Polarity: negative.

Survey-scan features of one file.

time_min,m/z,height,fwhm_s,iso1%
14.03,314.731,1.8e1,6,-
14.03,137.882,7.0e0,4,-
14.04,208.821,2.0e1,4,-
14.05,138.868,2.2e1,3,-
14.05,160.844,2.6e1,19,-
14.05,195.815,2.1e1,6,-
14.05,125.926,1.7e1,3,-
14.05,234.821,8.5e0,6,-
14.07,486.295,1.6e1,10,-
14.08,180.864,2.0e1,4,-
14.09,101.932,9.1e0,5,-
14.10,263.162,2.5e1,3,-
14.10,182.859,2.1e1,8,-
14.10,162.841,1.8e1,3,-
14.10,118.897,1.1e1,5,-
14.10,120.903,9.8e0,4,-
14.10,136.879,4.7e1,3,-
14.10,485.277,4.7e1,5,-
14.10,901.698,1.5e1,8,-
14.11,200.856,1.3e1,4,-
14.13,327.747,5.1e0,5,-
14.14,136.872,4.3e1,4,-
14.14,293.178,2.3e1,9,-
14.14,136.896,2.3e1,4,-
14.14,146.932,8.1e0,7,-
14.16,485.287,3.5e1,4,-
14.16,173.833,9.1e0,6,-
14.16,685.511,7.1e0,4,-
14.16,134.888,5.5e1,4,-
14.16,161.866,1.6e1,11,-
14.16,184.859,1.4e1,2,-
14.17,326.186,8.1e0,5,-
14.18,182.862,1.9e1,7,-
14.18,888.674,1.2e1,3,-
14.19,199.853,1.9e1,9,-
14.19,406.278,1.8e1,6,-
14.19,140.870,1.1e1,5,-
14.19,125.929,9.1e0,4,-
14.19,128.929,8.3e0,4,-
14.21,199.807,1.1e1,5,-
14.21,314.728,1.6e1,7,-
14.21,135.896,5.8e0,4,-
14.22,195.811,2.1e1,10,-
14.22,114.935,1.5e1,7,-
14.22,118.902,1.3e1,4,-
14.24,951.381,5.1e0,4,-
14.25,452.334,7.1e0,6,-
14.26,134.891,5.5e1,3,-
14.26,127.875,7.1e0,7,-
14.27,161.872,1.9e1,5,-
14.27,208.827,1.5e1,8,-
14.27,241.794,8.9e0,4,-
14.27,102.940,8.5e0,4,-
14.27,492.104,8.1e0,4,-
14.28,263.167,3.0e1,3,-
14.28,293.180,1.7e1,7,-
14.29,206.827,9.1e0,6,-
14.30,136.899,2.9e1,2,-
14.31,174.829,5.7e1,40,-
14.31,197.806,1.8e1,5,-
14.31,486.279,1.5e1,4,-
14.32,125.928,9.6e0,4,-
14.33,407.263,1.3e1,3,-
14.33,140.865,1.2e1,5,-
14.34,216.863,7.1e0,4,-
14.34,135.899,5.1e0,6,-
14.35,606.267,2.8e1,9,-
14.35,114.937,1.4e1,4,-
14.35,888.711,1.3e1,2,-
14.36,406.274,3.2e1,7,-
14.36,137.009,1.8e1,15,-
14.36,328.765,1.3e1,4,-
14.36,572.421,9.1e0,4,-
14.36,164.835,9.1e0,6,-
14.37,485.283,5.2e1,16,-
14.37,903.665,1.2e1,5,-
14.37,171.833,9.1e0,6,-
14.37,671.449,5.3e0,3,-
14.39,178.866,1.9e1,5,-
14.39,183.859,7.1e0,5,-
14.40,467.324,1.3e1,5,-
14.40,129.869,5.1e0,3,-
14.41,180.861,2.2e1,11,-
14.41,407.253,1.0e1,4,-
14.42,117.930,2.5e1,6,-
14.42,162.840,1.9e1,3,-
14.42,125.926,1.3e1,7,-
14.42,113.927,1.2e1,5,-
14.42,265.141,1.0e1,8,-
14.43,160.844,1.7e1,5,-
14.43,161.867,1.5e1,4,-
14.43,176.824,1.4e1,5,-
14.43,120.903,7.1e0,4,-
14.43,486.283,1.9e1,6,-
14.43,118.930,1.1e1,6,-
14.44,180.865,2.1e1,5,-
14.44,199.857,1.9e1,3,-
14.45,136.873,4.5e1,9,-
14.45,451.338,2.9e1,3,-
14.45,411.249,1.5e1,4,-
